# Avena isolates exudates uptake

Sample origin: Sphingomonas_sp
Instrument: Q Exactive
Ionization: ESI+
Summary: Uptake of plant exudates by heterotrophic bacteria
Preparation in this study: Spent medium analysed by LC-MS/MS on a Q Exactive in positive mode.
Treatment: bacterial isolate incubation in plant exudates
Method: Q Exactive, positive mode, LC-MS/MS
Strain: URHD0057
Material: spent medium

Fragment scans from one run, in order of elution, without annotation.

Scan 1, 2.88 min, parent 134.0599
m/z 134.0606 RelativeIntensity 999, m/z 106.0659 RelativeIntensity 313, m/z 91.0551 RelativeIntensity 159, m/z 116.0501 RelativeIntensity 112, m/z 79.0552 RelativeIntensity 77, m/z 104.0502 RelativeIntensity 41, m/z 109.0653 RelativeIntensity 22, m/z 105.0342 RelativeIntensity 17, m/z 132.0447 RelativeIntensity 17, m/z 105.0582 RelativeIntensity 14

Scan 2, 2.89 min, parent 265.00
m/z 241.9882 RelativeIntensity 999, m/z 223.9776 RelativeIntensity 421, m/z 256.0039 RelativeIntensity 329

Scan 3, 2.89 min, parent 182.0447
m/z 182.0454 RelativeIntensity 999, m/z 164.0347 RelativeIntensity 434, m/z 154.0504 RelativeIntensity 268, m/z 136.0397 RelativeIntensity 157, m/z 108.0451 RelativeIntensity 105, m/z 110.0608 RelativeIntensity 66, m/z 95.0134 RelativeIntensity 37, m/z 163.0507 RelativeIntensity 37, m/z 100.0513 RelativeIntensity 30

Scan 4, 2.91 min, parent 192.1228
m/z 106.0870 RelativeIntensity 999, m/z 88.0766 RelativeIntensity 430, m/z 192.1238 RelativeIntensity 168, m/z 87.0450 RelativeIntensity 103, m/z 174.1131 RelativeIntensity 101

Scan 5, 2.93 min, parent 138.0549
m/z 138.0556 RelativeIntensity 999, m/z 110.0609 RelativeIntensity 639, m/z 111.0449 RelativeIntensity 406, m/z 82.0660 RelativeIntensity 121, m/z 120.0453 RelativeIntensity 118, m/z 93.0342 RelativeIntensity 44, m/z 65.0397 RelativeIntensity 43, m/z 121.0529 RelativeIntensity 42, m/z 67.0553 RelativeIntensity 41, m/z 95.0863 RelativeIntensity 40

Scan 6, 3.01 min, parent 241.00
m/z 213.9930 RelativeIntensity 999, m/z 232.0040 RelativeIntensity 735, m/z 223.9779 RelativeIntensity 537, m/z 168.8729 RelativeIntensity 44, m/z 143.8440 RelativeIntensity 42

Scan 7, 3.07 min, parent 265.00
m/z 241.9882 RelativeIntensity 999, m/z 223.9776 RelativeIntensity 382, m/z 256.0038 RelativeIntensity 327

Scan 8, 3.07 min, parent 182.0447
m/z 182.0454 RelativeIntensity 999, m/z 164.0349 RelativeIntensity 446, m/z 154.0503 RelativeIntensity 258, m/z 136.0399 RelativeIntensity 169, m/z 100.0513 RelativeIntensity 135, m/z 110.0608 RelativeIntensity 102, m/z 163.0506 RelativeIntensity 61, m/z 83.0863 RelativeIntensity 51, m/z 95.0136 RelativeIntensity 48, m/z 108.0457 RelativeIntensity 39

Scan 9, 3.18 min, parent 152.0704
m/z 134.0606 RelativeIntensity 999, m/z 152.0709 RelativeIntensity 227, m/z 120.0445 RelativeIntensity 119, m/z 133.0532 RelativeIntensity 103, m/z 59.0741 RelativeIntensity 100, m/z 58.0662 RelativeIntensity 59, m/z 89.0605 RelativeIntensity 51, m/z 105.0581 RelativeIntensity 50, m/z 104.0505 RelativeIntensity 45

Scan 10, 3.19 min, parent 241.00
m/z 213.9933 RelativeIntensity 999, m/z 232.0037 RelativeIntensity 678, m/z 223.9773 RelativeIntensity 514

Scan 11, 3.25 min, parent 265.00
m/z 241.9882 RelativeIntensity 999, m/z 223.9776 RelativeIntensity 440, m/z 256.0039 RelativeIntensity 331

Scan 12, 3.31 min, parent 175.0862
m/z 158.0607 RelativeIntensity 999, m/z 132.0449 RelativeIntensity 532, m/z 175.0877 RelativeIntensity 522, m/z 130.0654 RelativeIntensity 509, m/z 98.9849 RelativeIntensity 398, m/z 157.0765 RelativeIntensity 325, m/z 146.0606 RelativeIntensity 66, m/z 147.0565 RelativeIntensity 50, m/z 86.0972 RelativeIntensity 47, m/z 59.0501 RelativeIntensity 41

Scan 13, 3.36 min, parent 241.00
m/z 213.9929 RelativeIntensity 999, m/z 232.0036 RelativeIntensity 778, m/z 223.9774 RelativeIntensity 567, m/z 222.0766 RelativeIntensity 49, m/z 184.1388 RelativeIntensity 45

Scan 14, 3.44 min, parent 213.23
m/z 213.2330 RelativeIntensity 999, m/z 88.0765 RelativeIntensity 151, m/z 69.0712 RelativeIntensity 13, m/z 59.0317 RelativeIntensity 11

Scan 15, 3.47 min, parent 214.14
m/z 214.1422 RelativeIntensity 999, m/z 88.0764 RelativeIntensity 71, m/z 74.0974 RelativeIntensity 19

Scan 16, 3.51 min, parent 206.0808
m/z 206.0822 RelativeIntensity 999, m/z 149.0238 RelativeIntensity 747, m/z 161.0602 RelativeIntensity 408, m/z 120.0448 RelativeIntensity 367, m/z 116.0534 RelativeIntensity 338, m/z 138.0555 RelativeIntensity 142, m/z 121.0290 RelativeIntensity 130, m/z 150.0274 RelativeIntensity 116, m/z 148.0761 RelativeIntensity 116, m/z 133.0655 RelativeIntensity 110

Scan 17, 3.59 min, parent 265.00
m/z 241.9882 RelativeIntensity 999, m/z 223.9776 RelativeIntensity 418, m/z 256.0039 RelativeIntensity 320

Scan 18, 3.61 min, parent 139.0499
m/z 121.0403 RelativeIntensity 999, m/z 139.0509 RelativeIntensity 311, m/z 83.0864 RelativeIntensity 55, m/z 122.0436 RelativeIntensity 55

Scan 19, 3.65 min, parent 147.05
m/z 130.0253 RelativeIntensity 999, m/z 87.0198 RelativeIntensity 985, m/z 104.0462 RelativeIntensity 511, m/z 123.9650 RelativeIntensity 399, m/z 61.0408 RelativeIntensity 301, m/z 87.0451 RelativeIntensity 132, m/z 119.0497 RelativeIntensity 48, m/z 64.9283 RelativeIntensity 46, m/z 102.0555 RelativeIntensity 44, m/z 91.0552 RelativeIntensity 41

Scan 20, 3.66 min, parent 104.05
m/z 61.0408 RelativeIntensity 999, m/z 104.0462 RelativeIntensity 136

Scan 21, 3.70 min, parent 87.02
m/z 69.9934 RelativeIntensity 999, m/z 87.0198 RelativeIntensity 531, m/z 70.0662 RelativeIntensity 405

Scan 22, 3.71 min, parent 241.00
m/z 213.9933 RelativeIntensity 999, m/z 232.0041 RelativeIntensity 757, m/z 223.9780 RelativeIntensity 539, m/z 60.0454 RelativeIntensity 185, m/z 222.0762 RelativeIntensity 52, m/z 73.0292 RelativeIntensity 43

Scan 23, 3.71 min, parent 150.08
m/z 150.0780 RelativeIntensity 999, m/z 121.0291 RelativeIntensity 154, m/z 133.0516 RelativeIntensity 59, m/z 65.0397 RelativeIntensity 19, m/z 122.0325 RelativeIntensity 16, m/z 89.0609 RelativeIntensity 13, m/z 68.0469 RelativeIntensity 7

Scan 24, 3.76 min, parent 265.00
m/z 241.9883 RelativeIntensity 999, m/z 223.9776 RelativeIntensity 434, m/z 256.0039 RelativeIntensity 343

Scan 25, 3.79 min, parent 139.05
m/z 121.0403 RelativeIntensity 999, m/z 139.0507 RelativeIntensity 432, m/z 122.0439 RelativeIntensity 44

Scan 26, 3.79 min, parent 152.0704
m/z 134.0606 RelativeIntensity 999, m/z 152.0710 RelativeIntensity 784, m/z 59.0740 RelativeIntensity 89, m/z 58.0661 RelativeIntensity 85, m/z 135.0641 RelativeIntensity 51

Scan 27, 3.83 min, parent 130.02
m/z 87.0198 RelativeIntensity 999, m/z 69.9934 RelativeIntensity 150

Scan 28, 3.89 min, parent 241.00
m/z 213.9931 RelativeIntensity 999, m/z 232.0040 RelativeIntensity 696, m/z 223.9777 RelativeIntensity 616

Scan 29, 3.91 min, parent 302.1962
m/z 302.1970 RelativeIntensity 999, m/z 102.0921 RelativeIntensity 479, m/z 123.1174 RelativeIntensity 115, m/z 62.0611 RelativeIntensity 24

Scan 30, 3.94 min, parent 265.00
m/z 241.9882 RelativeIntensity 999, m/z 223.9775 RelativeIntensity 424, m/z 256.0040 RelativeIntensity 328

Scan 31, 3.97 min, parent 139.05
m/z 121.0402 RelativeIntensity 999, m/z 139.0506 RelativeIntensity 569, m/z 111.0558 RelativeIntensity 58, m/z 83.0865 RelativeIntensity 53, m/z 122.0436 RelativeIntensity 52, m/z 94.0294 RelativeIntensity 51, m/z 95.0611 RelativeIntensity 48, m/z 93.0454 RelativeIntensity 43

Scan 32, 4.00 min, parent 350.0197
m/z 350.0204 RelativeIntensity 999, m/z 127.0508 RelativeIntensity 748, m/z 241.9881 RelativeIntensity 129, m/z 223.9785 RelativeIntensity 88, m/z 106.0661 RelativeIntensity 32

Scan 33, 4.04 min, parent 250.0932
m/z 232.0836 RelativeIntensity 999, m/z 250.0941 RelativeIntensity 971, m/z 241.9883 RelativeIntensity 486, m/z 98.9850 RelativeIntensity 315, m/z 223.9776 RelativeIntensity 179, m/z 135.0559 RelativeIntensity 57

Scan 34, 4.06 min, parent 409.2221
m/z 409.2239 RelativeIntensity 999, m/z 391.2139 RelativeIntensity 452, m/z 373.2027 RelativeIntensity 426, m/z 355.1906 RelativeIntensity 279, m/z 203.1434 RelativeIntensity 86, m/z 201.1282 RelativeIntensity 77, m/z 159.1176 RelativeIntensity 60, m/z 229.1239 RelativeIntensity 59, m/z 356.1941 RelativeIntensity 55, m/z 337.1822 RelativeIntensity 53

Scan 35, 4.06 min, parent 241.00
m/z 213.9934 RelativeIntensity 999, m/z 232.0038 RelativeIntensity 712, m/z 223.9776 RelativeIntensity 648

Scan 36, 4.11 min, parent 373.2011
m/z 355.1911 RelativeIntensity 999, m/z 373.2010 RelativeIntensity 793, m/z 337.1808 RelativeIntensity 260, m/z 145.1015 RelativeIntensity 182, m/z 356.1946 RelativeIntensity 101, m/z 309.1852 RelativeIntensity 92, m/z 327.1949 RelativeIntensity 80, m/z 311.1659 RelativeIntensity 66, m/z 101.0604 RelativeIntensity 65, m/z 293.1537 RelativeIntensity 60

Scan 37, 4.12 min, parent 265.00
m/z 241.9881 RelativeIntensity 999, m/z 223.9775 RelativeIntensity 382, m/z 256.0038 RelativeIntensity 333

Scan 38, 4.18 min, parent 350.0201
m/z 350.0205 RelativeIntensity 999, m/z 127.0507 RelativeIntensity 591, m/z 241.9876 RelativeIntensity 90, m/z 223.9778 RelativeIntensity 49, m/z 341.0162 RelativeIntensity 28

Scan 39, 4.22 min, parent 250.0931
m/z 250.0942 RelativeIntensity 999, m/z 232.0836 RelativeIntensity 923, m/z 241.9884 RelativeIntensity 397, m/z 98.9849 RelativeIntensity 288, m/z 223.9771 RelativeIntensity 187, m/z 135.0557 RelativeIntensity 103, m/z 148.0621 RelativeIntensity 57

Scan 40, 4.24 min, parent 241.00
m/z 213.9931 RelativeIntensity 999, m/z 232.0040 RelativeIntensity 671, m/z 223.9774 RelativeIntensity 500, m/z 196.9665 RelativeIntensity 42

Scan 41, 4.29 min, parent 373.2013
m/z 355.1909 RelativeIntensity 999, m/z 373.1990 RelativeIntensity 684, m/z 337.1812 RelativeIntensity 279, m/z 207.1038 RelativeIntensity 97, m/z 327.1984 RelativeIntensity 95, m/z 257.1176 RelativeIntensity 84, m/z 145.1023 RelativeIntensity 83, m/z 356.1973 RelativeIntensity 81, m/z 253.9419 RelativeIntensity 64, m/z 214.7527 RelativeIntensity 59

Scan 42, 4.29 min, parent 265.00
m/z 241.9882 RelativeIntensity 999, m/z 223.9776 RelativeIntensity 435, m/z 256.0038 RelativeIntensity 323

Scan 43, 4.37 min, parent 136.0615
m/z 136.0620 RelativeIntensity 999, m/z 94.0659 RelativeIntensity 12, m/z 119.0665 RelativeIntensity 8, m/z 124.8302 RelativeIntensity 8, m/z 50.9160 RelativeIntensity 5

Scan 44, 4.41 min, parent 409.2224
m/z 409.2238 RelativeIntensity 999, m/z 373.2006 RelativeIntensity 422, m/z 391.2121 RelativeIntensity 301, m/z 355.1905 RelativeIntensity 287, m/z 185.1341 RelativeIntensity 119, m/z 223.9645 RelativeIntensity 97, m/z 337.1826 RelativeIntensity 93, m/z 209.9139 RelativeIntensity 87, m/z 171.0645 RelativeIntensity 77, m/z 201.1289 RelativeIntensity 76

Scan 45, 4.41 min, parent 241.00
m/z 213.9932 RelativeIntensity 999, m/z 232.0038 RelativeIntensity 927, m/z 223.9779 RelativeIntensity 678, m/z 239.1212 RelativeIntensity 45

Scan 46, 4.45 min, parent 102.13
m/z 59.0615 RelativeIntensity 999, m/z 102.1285 RelativeIntensity 362, m/z 84.0817 RelativeIntensity 80, m/z 61.0407 RelativeIntensity 63, m/z 60.0649 RelativeIntensity 57, m/z 60.0455 RelativeIntensity 53, m/z 58.0663 RelativeIntensity 45

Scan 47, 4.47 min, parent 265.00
m/z 241.9883 RelativeIntensity 999, m/z 223.9776 RelativeIntensity 401, m/z 256.0040 RelativeIntensity 324

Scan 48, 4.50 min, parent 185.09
m/z 102.0922 RelativeIntensity 999, m/z 185.0928 RelativeIntensity 837, m/z 103.0954 RelativeIntensity 80

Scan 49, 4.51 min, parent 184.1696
m/z 102.0922 RelativeIntensity 999, m/z 184.1704 RelativeIntensity 333

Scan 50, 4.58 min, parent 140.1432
m/z 58.0662 RelativeIntensity 999, m/z 140.1438 RelativeIntensity 317

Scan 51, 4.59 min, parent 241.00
m/z 213.9934 RelativeIntensity 999, m/z 232.0037 RelativeIntensity 663, m/z 223.9771 RelativeIntensity 555, m/z 212.8810 RelativeIntensity 50, m/z 190.9153 RelativeIntensity 44

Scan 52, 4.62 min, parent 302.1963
m/z 302.1969 RelativeIntensity 999, m/z 102.0921 RelativeIntensity 514, m/z 123.1174 RelativeIntensity 120, m/z 62.0611 RelativeIntensity 27

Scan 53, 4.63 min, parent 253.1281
m/z 103.0397 RelativeIntensity 999, m/z 89.0605 RelativeIntensity 675, m/z 133.0863 RelativeIntensity 526, m/z 98.9850 RelativeIntensity 409, m/z 121.0864 RelativeIntensity 389, m/z 207.1239 RelativeIntensity 325, m/z 87.0449 RelativeIntensity 273, m/z 131.0706 RelativeIntensity 267, m/z 147.0656 RelativeIntensity 136, m/z 103.0762 RelativeIntensity 51

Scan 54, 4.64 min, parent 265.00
m/z 241.9881 RelativeIntensity 999, m/z 223.9775 RelativeIntensity 418, m/z 256.0038 RelativeIntensity 373

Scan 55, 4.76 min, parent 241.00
m/z 213.9931 RelativeIntensity 999, m/z 232.0037 RelativeIntensity 687, m/z 223.9777 RelativeIntensity 586, m/z 221.1704 RelativeIntensity 93, m/z 76.9846 RelativeIntensity 45, m/z 60.0452 RelativeIntensity 41, m/z 56.0861 RelativeIntensity 41

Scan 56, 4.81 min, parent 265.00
m/z 241.9882 RelativeIntensity 999, m/z 256.0039 RelativeIntensity 396, m/z 223.9776 RelativeIntensity 394

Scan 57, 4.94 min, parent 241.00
m/z 213.9929 RelativeIntensity 999, m/z 232.0041 RelativeIntensity 824, m/z 223.9772 RelativeIntensity 511, m/z 221.1721 RelativeIntensity 201, m/z 222.0758 RelativeIntensity 152, m/z 60.0454 RelativeIntensity 99, m/z 73.0296 RelativeIntensity 86, m/z 72.8932 RelativeIntensity 66, m/z 91.0651 RelativeIntensity 65, m/z 50.9353 RelativeIntensity 54

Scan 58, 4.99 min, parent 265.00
m/z 241.9884 RelativeIntensity 999, m/z 256.0039 RelativeIntensity 400, m/z 223.9776 RelativeIntensity 382

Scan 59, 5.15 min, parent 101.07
m/z 59.0615 RelativeIntensity 999, m/z 84.0817 RelativeIntensity 70, m/z 101.0718 RelativeIntensity 62, m/z 60.0455 RelativeIntensity 52

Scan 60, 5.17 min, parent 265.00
m/z 241.9881 RelativeIntensity 999, m/z 223.9774 RelativeIntensity 425, m/z 256.0039 RelativeIntensity 360

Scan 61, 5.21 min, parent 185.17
m/z 102.0921 RelativeIntensity 999, m/z 103.0954 RelativeIntensity 129, m/z 185.1738 RelativeIntensity 103, m/z 140.0710 RelativeIntensity 64, m/z 128.1073 RelativeIntensity 44, m/z 101.0604 RelativeIntensity 42

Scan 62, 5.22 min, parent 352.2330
m/z 259.1912 RelativeIntensity 999, m/z 103.0761 RelativeIntensity 558, m/z 289.2009 RelativeIntensity 217, m/z 153.1278 RelativeIntensity 166, m/z 335.2040 RelativeIntensity 48

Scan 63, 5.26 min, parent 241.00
m/z 213.9932 RelativeIntensity 999, m/z 232.0040 RelativeIntensity 728, m/z 223.9770 RelativeIntensity 663, m/z 221.1706 RelativeIntensity 324, m/z 60.0454 RelativeIntensity 245, m/z 222.0765 RelativeIntensity 243, m/z 69.0346 RelativeIntensity 67, m/z 207.9904 RelativeIntensity 66, m/z 162.8573 RelativeIntensity 60

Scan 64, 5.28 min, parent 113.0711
m/z 113.0716 RelativeIntensity 999, m/z 71.0614 RelativeIntensity 472, m/z 95.0612 RelativeIntensity 435, m/z 96.0691 RelativeIntensity 346, m/z 68.0506 RelativeIntensity 74, m/z 96.0816 RelativeIntensity 55, m/z 79.0551 RelativeIntensity 45, m/z 69.0345 RelativeIntensity 40, m/z 69.0708 RelativeIntensity 32

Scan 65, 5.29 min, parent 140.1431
m/z 58.0662 RelativeIntensity 999, m/z 140.1438 RelativeIntensity 308, m/z 112.0763 RelativeIntensity 102

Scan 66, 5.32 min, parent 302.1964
m/z 302.1971 RelativeIntensity 999, m/z 102.0921 RelativeIntensity 511, m/z 123.1174 RelativeIntensity 128, m/z 62.0612 RelativeIntensity 30

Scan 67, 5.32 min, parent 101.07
m/z 59.0615 RelativeIntensity 999, m/z 60.0454 RelativeIntensity 57, m/z 101.0716 RelativeIntensity 51, m/z 84.0817 RelativeIntensity 47

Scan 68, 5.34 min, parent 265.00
m/z 241.9882 RelativeIntensity 999, m/z 223.9775 RelativeIntensity 424, m/z 256.0039 RelativeIntensity 329

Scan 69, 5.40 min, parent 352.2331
m/z 259.1910 RelativeIntensity 999, m/z 103.0760 RelativeIntensity 427, m/z 289.2017 RelativeIntensity 257, m/z 153.1277 RelativeIntensity 175, m/z 260.1949 RelativeIntensity 78, m/z 271.1909 RelativeIntensity 72, m/z 335.2801 RelativeIntensity 43

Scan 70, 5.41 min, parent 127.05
m/z 127.0507 RelativeIntensity 999, m/z 109.0403 RelativeIntensity 51, m/z 84.0453 RelativeIntensity 48, m/z 70.0297 RelativeIntensity 25, m/z 83.0612 RelativeIntensity 24, m/z 108.0451 RelativeIntensity 19, m/z 108.0564 RelativeIntensity 19, m/z 72.0452 RelativeIntensity 18, m/z 81.0343 RelativeIntensity 17, m/z 100.0401 RelativeIntensity 12

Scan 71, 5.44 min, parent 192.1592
m/z 192.1600 RelativeIntensity 999, m/z 174.1494 RelativeIntensity 346, m/z 98.0972 RelativeIntensity 75, m/z 116.1076 RelativeIntensity 67, m/z 156.1389 RelativeIntensity 54, m/z 134.1181 RelativeIntensity 25, m/z 175.1532 RelativeIntensity 19, m/z 107.9675 RelativeIntensity 17

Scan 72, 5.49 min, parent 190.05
m/z 190.0504 RelativeIntensity 999, m/z 162.0554 RelativeIntensity 416, m/z 149.0238 RelativeIntensity 191, m/z 163.0589 RelativeIntensity 30, m/z 130.0661 RelativeIntensity 27

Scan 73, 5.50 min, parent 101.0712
m/z 59.0615 RelativeIntensity 999, m/z 60.0455 RelativeIntensity 56, m/z 101.0717 RelativeIntensity 52

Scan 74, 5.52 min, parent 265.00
m/z 241.9881 RelativeIntensity 999, m/z 223.9775 RelativeIntensity 501, m/z 256.0037 RelativeIntensity 324

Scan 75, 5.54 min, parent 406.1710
m/z 115.0396 RelativeIntensity 999, m/z 73.0294 RelativeIntensity 896, m/z 145.0502 RelativeIntensity 719, m/z 97.0291 RelativeIntensity 605, m/z 85.0293 RelativeIntensity 460, m/z 295.1037 RelativeIntensity 384, m/z 127.0394 RelativeIntensity 324, m/z 133.0498 RelativeIntensity 282, m/z 150.0762 RelativeIntensity 274, m/z 406.1727 RelativeIntensity 273

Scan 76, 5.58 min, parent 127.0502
m/z 127.0508 RelativeIntensity 999, m/z 84.0453 RelativeIntensity 217, m/z 72.0454 RelativeIntensity 78, m/z 70.0298 RelativeIntensity 28, m/z 109.0403 RelativeIntensity 21, m/z 81.0343 RelativeIntensity 20, m/z 69.0345 RelativeIntensity 17, m/z 109.0290 RelativeIntensity 15, m/z 99.0446 RelativeIntensity 14

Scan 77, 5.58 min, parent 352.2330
m/z 259.1913 RelativeIntensity 999, m/z 103.0762 RelativeIntensity 455, m/z 289.2013 RelativeIntensity 345, m/z 153.1279 RelativeIntensity 150, m/z 271.1908 RelativeIntensity 94, m/z 335.2082 RelativeIntensity 82, m/z 260.1947 RelativeIntensity 74

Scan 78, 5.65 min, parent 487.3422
m/z 487.3433 RelativeIntensity 999, m/z 469.3327 RelativeIntensity 294, m/z 451.3236 RelativeIntensity 133, m/z 249.1870 RelativeIntensity 118, m/z 223.1704 RelativeIntensity 101, m/z 205.1603 RelativeIntensity 85, m/z 307.2285 RelativeIntensity 74, m/z 175.1491 RelativeIntensity 69, m/z 119.0865 RelativeIntensity 38, m/z 187.1496 RelativeIntensity 37

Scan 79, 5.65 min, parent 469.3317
m/z 469.3337 RelativeIntensity 999, m/z 451.3240 RelativeIntensity 213, m/z 205.1599 RelativeIntensity 124, m/z 231.1382 RelativeIntensity 111, m/z 223.1702 RelativeIntensity 83, m/z 187.1491 RelativeIntensity 68, m/z 175.1498 RelativeIntensity 53, m/z 213.1292 RelativeIntensity 51, m/z 433.3116 RelativeIntensity 30, m/z 161.1331 RelativeIntensity 29

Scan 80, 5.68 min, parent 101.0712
m/z 59.0615 RelativeIntensity 999, m/z 60.0455 RelativeIntensity 65, m/z 101.0718 RelativeIntensity 55

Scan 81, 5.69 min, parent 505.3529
m/z 469.3339 RelativeIntensity 999, m/z 505.3586 RelativeIntensity 834, m/z 487.3438 RelativeIntensity 759, m/z 451.3205 RelativeIntensity 509, m/z 223.1696 RelativeIntensity 355, m/z 205.1591 RelativeIntensity 320, m/z 231.1391 RelativeIntensity 281, m/z 187.1484 RelativeIntensity 221, m/z 175.1489 RelativeIntensity 145, m/z 147.1176 RelativeIntensity 131

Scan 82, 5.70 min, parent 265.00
m/z 241.9883 RelativeIntensity 999, m/z 223.9776 RelativeIntensity 558, m/z 256.0040 RelativeIntensity 322

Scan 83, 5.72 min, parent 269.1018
m/z 177.0553 RelativeIntensity 999, m/z 195.0659 RelativeIntensity 201, m/z 145.0290 RelativeIntensity 128, m/z 251.0925 RelativeIntensity 43, m/z 136.0621 RelativeIntensity 41

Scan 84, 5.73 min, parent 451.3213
m/z 451.3232 RelativeIntensity 999, m/z 433.3136 RelativeIntensity 186, m/z 205.1593 RelativeIntensity 163, m/z 147.1178 RelativeIntensity 100, m/z 231.1388 RelativeIntensity 96, m/z 175.1495 RelativeIntensity 90, m/z 187.1493 RelativeIntensity 84, m/z 145.1021 RelativeIntensity 80, m/z 127.0395 RelativeIntensity 38, m/z 95.0864 RelativeIntensity 37

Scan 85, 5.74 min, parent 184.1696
m/z 128.1076 RelativeIntensity 999, m/z 102.0922 RelativeIntensity 326, m/z 184.1703 RelativeIntensity 217, m/z 72.0455 RelativeIntensity 87, m/z 129.1111 RelativeIntensity 42

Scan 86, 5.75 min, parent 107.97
m/z 79.0553 RelativeIntensity 999, m/z 81.0344 RelativeIntensity 947, m/z 91.0552 RelativeIntensity 879, m/z 67.0553 RelativeIntensity 787, m/z 53.0397 RelativeIntensity 742, m/z 80.0503 RelativeIntensity 439, m/z 105.0705 RelativeIntensity 258

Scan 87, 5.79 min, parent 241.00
m/z 213.9933 RelativeIntensity 999, m/z 232.0040 RelativeIntensity 689, m/z 223.9777 RelativeIntensity 525, m/z 97.0294 RelativeIntensity 75, m/z 60.0457 RelativeIntensity 60, m/z 196.9666 RelativeIntensity 44

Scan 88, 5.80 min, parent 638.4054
m/z 152.0712 RelativeIntensity 999, m/z 134.0607 RelativeIntensity 756, m/z 638.4073 RelativeIntensity 542

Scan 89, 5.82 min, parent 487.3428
m/z 487.3440 RelativeIntensity 999, m/z 469.3335 RelativeIntensity 236, m/z 451.3217 RelativeIntensity 120, m/z 205.1595 RelativeIntensity 114, m/z 223.1701 RelativeIntensity 86, m/z 307.2279 RelativeIntensity 68, m/z 249.1870 RelativeIntensity 66, m/z 147.1176 RelativeIntensity 61, m/z 231.1396 RelativeIntensity 57, m/z 187.1501 RelativeIntensity 52

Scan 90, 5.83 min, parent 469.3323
m/z 469.3341 RelativeIntensity 999, m/z 451.3228 RelativeIntensity 213, m/z 205.1592 RelativeIntensity 134, m/z 231.1389 RelativeIntensity 106, m/z 223.1703 RelativeIntensity 87, m/z 187.1487 RelativeIntensity 67, m/z 175.1485 RelativeIntensity 66, m/z 147.1180 RelativeIntensity 59, m/z 433.3145 RelativeIntensity 58, m/z 185.1339 RelativeIntensity 41

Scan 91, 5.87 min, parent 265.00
m/z 241.9883 RelativeIntensity 999, m/z 223.9776 RelativeIntensity 550, m/z 256.0040 RelativeIntensity 314

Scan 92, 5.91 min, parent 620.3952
m/z 152.0712 RelativeIntensity 999, m/z 134.0607 RelativeIntensity 811, m/z 620.3969 RelativeIntensity 567, m/z 205.1598 RelativeIntensity 66

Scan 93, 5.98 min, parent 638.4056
m/z 152.0712 RelativeIntensity 999, m/z 134.0606 RelativeIntensity 739, m/z 638.4076 RelativeIntensity 557

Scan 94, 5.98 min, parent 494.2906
m/z 152.0712 RelativeIntensity 999, m/z 134.0606 RelativeIntensity 803, m/z 494.2923 RelativeIntensity 660, m/z 180.0666 RelativeIntensity 62

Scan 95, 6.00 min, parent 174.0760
m/z 84.0454 RelativeIntensity 999, m/z 174.0769 RelativeIntensity 736, m/z 85.0294 RelativeIntensity 158, m/z 115.0398 RelativeIntensity 126, m/z 98.9849 RelativeIntensity 98, m/z 57.0346 RelativeIntensity 94, m/z 156.0659 RelativeIntensity 93, m/z 91.0399 RelativeIntensity 82, m/z 114.0558 RelativeIntensity 68, m/z 61.0297 RelativeIntensity 59

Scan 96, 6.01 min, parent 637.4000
m/z 152.0709 RelativeIntensity 999, m/z 134.0604 RelativeIntensity 723, m/z 637.4009 RelativeIntensity 106, m/z 151.0633 RelativeIntensity 68

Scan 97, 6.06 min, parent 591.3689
m/z 591.3707 RelativeIntensity 999, m/z 469.3331 RelativeIntensity 517, m/z 227.1438 RelativeIntensity 321, m/z 205.1595 RelativeIntensity 290, m/z 451.3227 RelativeIntensity 271, m/z 223.1703 RelativeIntensity 222, m/z 105.0343 RelativeIntensity 218, m/z 187.1488 RelativeIntensity 196, m/z 423.3286 RelativeIntensity 175, m/z 203.1439 RelativeIntensity 165

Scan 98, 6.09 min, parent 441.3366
m/z 441.3380 RelativeIntensity 999, m/z 423.3275 RelativeIntensity 604, m/z 203.1440 RelativeIntensity 224, m/z 199.1488 RelativeIntensity 193, m/z 205.1595 RelativeIntensity 185, m/z 223.1703 RelativeIntensity 162, m/z 187.1488 RelativeIntensity 105, m/z 175.1490 RelativeIntensity 98, m/z 424.3304 RelativeIntensity 94, m/z 185.1334 RelativeIntensity 91

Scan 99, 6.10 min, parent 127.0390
m/z 81.0345 RelativeIntensity 999, m/z 97.0292 RelativeIntensity 804, m/z 69.0346 RelativeIntensity 761, m/z 127.0396 RelativeIntensity 724, m/z 109.0292 RelativeIntensity 544, m/z 99.0449 RelativeIntensity 369, m/z 71.0502 RelativeIntensity 239, m/z 53.0398 RelativeIntensity 213, m/z 83.0138 RelativeIntensity 152, m/z 85.0294 RelativeIntensity 138

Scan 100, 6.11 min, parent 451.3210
m/z 451.3226 RelativeIntensity 999, m/z 205.1594 RelativeIntensity 194, m/z 433.3119 RelativeIntensity 174, m/z 213.1282 RelativeIntensity 89, m/z 147.1174 RelativeIntensity 87, m/z 231.1388 RelativeIntensity 80, m/z 187.1490 RelativeIntensity 72, m/z 95.0863 RelativeIntensity 47, m/z 415.3020 RelativeIntensity 44, m/z 185.1333 RelativeIntensity 43
